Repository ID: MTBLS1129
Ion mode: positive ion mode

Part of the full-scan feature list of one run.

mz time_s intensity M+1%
506.460 130 2.3e4 -
506.260 130 1.8e4 -
632.574 130 9.2e3 97
422.052 130 6.7e3 103
231.904 130 5.0e3 -
642.308 130 4.1e3 41
506.660 131 1.7e4 -
632.824 131 1.4e4 -
422.219 131 9.8e3 -
506.860 131 8.8e3 -
263.154 131 5.5e3 -
126.991 131 5.4e3 -
390.203 131 5.3e3 -
633.321 131 4.8e3 -
236.999 131 4.6e3 -
168.024 131 4.0e3 -
507.064 131 4.0e3 -
236.070 131 7.2e3 -
207.109 132 1.6e4 11
331.511 132 5.7e3 -
355.670 132 5.0e3 -
384.554 132 4.6e3 -
218.151 132 7.3e3 -
402.186 133 5.4e3 -
403.565 133 5.4e3 64
334.160 133 5.1e3 -
419.702 133 4.4e3 42
446.259 133 8.3e3 27
417.244 133 6.9e3 -
593.326 133 6.9e3 26
345.212 133 3.9e3 -
373.198 134 6.8e3 -
356.205 134 5.1e3 -
517.260 134 1.8e4 26
384.184 134 1.4e4 35
729.412 134 7.9e3 41
630.342 134 6.9e3 -
600.801 134 3.0e4 -
601.048 134 1.9e4 -
391.190 134 1.3e4 41
601.299 134 8.3e3 -
485.359 134 8.2e3 24
480.839 134 8.1e3 -
256.459 134 6.7e3 -
610.035 134 5.0e3 -
600.546 135 1.9e4 91
610.289 135 5.6e3 51
480.642 135 5.0e3 -
426.705 135 4.6e3 59
488.434 135 3.7e3 -
621.758 135 4.7e3 -
813.852 135 5.8e3 -
218.151 136 7.3e3 -
229.152 136 7.0e3 -
218.148 136 6.8e3 -
270.191 136 4.5e3 -
575.276 136 3.6e3 60
477.256 136 8.8e3 31
373.723 136 7.4e3 -
129.979 136 4.4e3 -
330.824 136 3.8e3 57
318.176 137 1.3e4 52
255.945 137 1.3e4 -
139.018 137 9.6e3 -
215.093 137 8.0e3 -
181.070 137 4.6e3 -
308.194 137 9.0e3 -
543.951 137 6.2e3 84
218.977 137 4.5e3 -
419.886 138 7.6e3 49
340.685 138 5.8e3 47
169.045 138 4.6e3 -
239.149 138 1.3e4 -
358.180 138 6.6e3 34
364.179 138 6.2e3 -
257.975 138 6.1e3 -
277.103 138 5.2e3 -
201.109 138 4.2e3 -
298.097 138 1.9e4 15
136.061 138 7.1e3 -
142.976 138 2.7e4 -
592.512 138 5.3e3 -
399.234 138 4.0e3 43
375.185 139 5.8e3 -
230.141 139 5.1e3 -
569.323 139 4.9e3 -
569.068 139 4.5e3 90
615.122 139 4.6e3 -
346.222 140 1.4e4 -
229.155 140 1.3e4 -
615.325 140 4.1e3 -
243.184 140 2.9e4 31
166.123 140 1.4e4 13
435.238 140 7.9e3 -
133.086 140 7.8e3 -
284.068 140 7.3e3 -
341.014 140 4.8e3 -
401.249 140 4.6e3 70
434.569 140 3.6e3 82
289.049 140 2.5e4 17
130.064 140 2.3e4 13
227.078 140 2.2e4 -
142.065 140 1.9e4 -
243.044 140 1.2e4 -
306.039 140 1.1e4 14
160.074 140 9.1e3 -
373.000 140 8.2e3 -
91.054 140 6.0e3 -
178.134 140 5.4e3 -
622.073 140 5.3e3 -
498.066 140 4.1e3 -
273.071 140 4.1e3 -
430.725 140 3.8e3 -
497.865 140 3.8e3 -
622.328 141 7.2e3 41
302.078 141 4.0e3 -
599.800 141 5.6e3 45
523.675 141 5.2e3 -
654.091 141 4.3e3 103
786.412 141 3.6e3 124
590.311 142 2.7e4 -
590.062 142 1.9e4 86
567.293 142 1.5e4 -
574.480 142 1.4e4 -
472.450 142 1.2e4 -
472.254 142 9.1e3 -
472.654 142 8.2e3 -
574.884 142 7.2e3 -
567.490 142 6.8e3 -
594.806 142 6.1e3 54
654.341 142 6.1e3 -
479.843 142 4.3e3 -
472.851 142 3.7e3 -
708.106 142 2.6e4 138
567.089 142 2.6e4 -
566.689 142 2.4e4 -
574.677 142 1.1e4 -
717.843 142 1.0e4 -
574.282 142 9.5e3 -
717.589 142 7.1e3 123
480.240 142 6.6e3 -
510.218 142 5.6e3 -
682.097 142 5.2e3 -
529.275 142 5.1e3 36
529.024 142 4.7e3 67
532.199 142 4.2e3 -
386.628 142 1.7e4 34
734.298 142 1.5e4 30
274.588 142 1.2e4 -
237.002 142 4.6e3 -
297.668 142 4.0e3 -
221.169 143 7.0e3 -
512.281 143 5.0e3 -
577.263 143 9.4e3 27
441.331 143 9.2e3 27
335.855 143 7.0e3 -
273.951 143 6.8e3 -
418.225 143 7.1e3 -
228.591 143 6.8e3 -
114.091 143 4.8e3 -
718.040 143 4.1e3 141
435.235 143 9.9e3 48
435.483 143 9.6e3 -
682.040 143 8.0e3 123
126.992 143 5.3e3 -
580.309 143 4.6e3 -
218.151 144 6.9e3 -
438.256 144 4.4e3 45
561.535 144 3.8e3 -
692.044 144 1.1e4 114
278.607 144 9.1e3 -
236.073 144 5.0e3 -
431.225 144 4.5e3 -
518.257 144 1.3e4 -
618.813 144 8.3e3 42
618.564 144 7.0e3 100
500.514 144 5.6e3 57
500.765 144 5.1e3 -
488.726 145 5.4e3 -
472.923 145 4.0e3 -
442.559 145 2.6e4 62
676.336 145 1.5e4 -
676.084 145 1.0e4 92
362.190 145 4.0e3 -
332.173 145 4.0e3 -
464.566 146 1.2e4 77
676.584 146 1.2e4 -
558.042 146 8.0e3 77
601.320 146 6.4e3 -
231.910 146 5.4e3 -
676.841 146 5.2e3 -
685.821 146 4.3e3 -
548.864 146 3.7e3 -
378.630 146 3.7e3 -
558.286 146 9.4e3 -
558.034 146 6.8e3 74
160.075 146 6.4e3 -
696.344 146 3.7e3 72
475.917 146 2.1e4 75
283.175 146 2.1e4 -
713.372 146 4.8e3 64
488.560 146 3.9e3 94
300.201 146 3.7e3 -
686.317 147 1.7e4 48
362.635 147 1.0e4 -
279.092 147 7.7e3 -
236.999 147 5.8e3 -
662.331 147 5.1e3 98
321.129 147 4.6e3 -
363.142 147 4.1e3 -
381.609 147 3.7e3 -
155.154 147 2.2e4 11
504.938 147 6.7e3 87
517.301 147 4.5e3 -
255.945 147 1.3e4 -
316.209 147 9.3e3 -
236.070 147 5.1e3 -
176.554 148 5.2e3 -
147.036 148 4.0e3 -
272.933 148 7.7e3 -
118.122 148 6.9e3 -
126.994 148 4.8e3 -
449.862 149 6.5e3 56
257.975 149 6.3e3 24
461.248 149 5.5e3 80
471.203 149 5.4e3 77
395.737 149 4.1e3 -
434.872 149 3.9e3 73
474.231 149 3.8e3 56
687.819 149 3.8e3 79
458.551 149 1.1e4 -
715.834 149 8.5e3 65
490.211 149 8.2e3 69
301.119 149 7.4e3 -
385.278 149 4.2e3 -
384.772 149 9.7e3 -
537.275 149 4.6e3 71
174.021 150 1.7e4 -
128.019 150 1.5e4 -
771.874 150 1.0e4 90
507.592 150 6.1e3 85
399.915 150 5.6e3 -
515.579 150 4.7e3 -
545.796 150 4.2e3 62
505.599 150 4.0e3 -
760.883 150 3.0e4 85
514.918 150 9.0e3 23
532.890 150 8.4e3 78
527.563 150 4.1e3 -
465.234 150 1.5e4 25
779.856 150 1.1e4 102
257.979 150 5.6e3 -
344.180 151 5.0e3 -
316.054 151 2.6e4 -
198.939 151 1.8e4 -
188.919 151 1.4e4 -
429.255 151 1.4e4 -
318.879 151 1.3e4 -
231.907 151 1.1e4 -
273.955 151 1.1e4 -
120.081 151 1.1e4 -
77.038 151 7.5e3 -
126.990 151 5.4e3 -
218.977 151 5.0e3 -
293.192 151 4.5e3 -
395.238 151 4.4e3 -
585.375 152 9.7e3 -
352.206 152 8.9e3 45
528.769 152 4.3e3 -
457.110 152 4.2e3 -
617.315 152 4.0e3 -
392.930 152 2.6e4 -
393.177 152 1.5e4 -
517.911 152 1.1e4 82
535.883 152 8.9e3 81
402.415 152 7.0e3 -
402.167 152 6.9e3 -
517.772 152 6.7e3 31
518.574 152 5.8e3 -
490.208 152 5.8e3 -
388.679 152 5.0e3 -
393.428 152 5.0e3 -
192.065 152 4.5e3 -
388.933 152 4.5e3 48
617.326 152 4.1e3 -
295.126 152 1.2e4 16
146.060 152 1.2e4 -
784.345 152 7.9e3 50
529.289 152 5.2e3 -
396.872 153 3.1e4 8
594.801 153 7.8e3 61
195.087 153 5.0e3 -
236.999 153 4.8e3 -
839.880 153 4.1e3 91
560.257 153 1.2e4 93
130.159 153 1.2e4 -
588.773 153 1.0e4 46
820.901 153 1.0e4 43
588.522 153 8.7e3 91
263.138 153 6.1e3 -
784.694 153 4.5e3 -
327.202 153 2.8e4 15
374.206 153 1.1e4 36
220.063 153 5.4e3 -
365.157 153 4.9e3 -
344.227 154 1.8e4 16
167.549 154 4.9e3 -
600.115 154 3.6e3 -
481.225 154 6.7e3 50
519.247 154 3.8e3 49
547.758 154 6.8e3 68
463.909 154 4.7e3 -
464.249 154 3.7e3 -
272.936 155 7.4e3 -
491.751 155 7.1e3 51
328.650 155 4.7e3 -
273.955 155 7.2e3 -
257.975 155 5.7e3 -
358.199 155 5.0e3 -
386.748 155 4.7e3 -
559.354 155 1.2e4 -
129.979 155 4.5e3 -
246.170 156 1.6e4 -
583.275 156 1.4e4 58
401.839 156 5.5e3 -
537.321 156 4.3e3 59
147.035 156 4.2e3 -
770.737 156 7.3e3 52
578.430 156 3.9e3 -
834.249 156 1.2e4 119
679.206 156 1.1e4 -
792.079 156 8.9e3 -
678.927 156 8.0e3 -
660.919 156 7.8e3 -
770.567 156 6.1e3 110
456.235 156 5.8e3 -
554.285 156 4.6e3 -
594.308 156 4.6e3 -
494.024 156 4.3e3 70
840.735 156 4.0e3 -
430.253 156 3.8e3 -
578.302 156 3.8e3 -
621.318 156 2.9e4 -
621.450 156 2.8e4 -
709.652 156 2.7e4 -
710.505 156 2.2e4 -
621.196 156 2.1e4 61
621.572 156 1.9e4 -
827.749 156 1.9e4 84
993.500 156 1.7e4 12
993.704 156 1.5e4 -
834.414 156 1.5e4 -
679.067 156 1.2e4 -
993.898 156 1.2e4 -
993.300 156 1.2e4 33
715.498 156 1.1e4 -
834.746 156 1.1e4 -
715.362 156 1.1e4 -
679.351 156 9.5e3 -
792.072 156 9.3e3 -
660.775 156 9.3e3 -
994.102 156 8.4e3 -
621.077 156 8.3e3 -
715.214 156 8.1e3 -
715.641 156 7.4e3 -
621.820 156 7.2e3 -
791.906 156 6.9e3 158
660.637 156 6.9e3 -
792.413 156 5.9e3 -
494.031 156 5.8e3 -
679.495 156 5.5e3 -
661.060 156 5.4e3 -
642.334 156 5.0e3 -
642.768 156 4.6e3 -
695.073 156 4.6e3 -
694.932 156 4.0e3 -
782.576 156 4.0e3 -
690.749 156 3.9e3 65
835.084 156 3.8e3 -
782.413 156 3.8e3 -
562.423 156 3.8e3 -
671.210 156 3.8e3 -
670.774 156 3.7e3 -
831.749 156 3.6e3 97
594.437 156 3.6e3 -
749.721 156 3.6e3 -
621.328 157 2.5e4 -
207.150 157 2.3e4 13
671.780 157 1.4e4 59
516.289 157 1.1e4 -
749.391 157 7.0e3 -
642.482 157 7.0e3 -
663.791 157 6.2e3 -
642.625 157 5.9e3 -
443.202 157 5.8e3 -
749.224 157 5.4e3 120
435.540 157 5.1e3 -
993.099 157 4.4e3 -
670.920 157 4.2e3 -
771.065 157 4.2e3 -
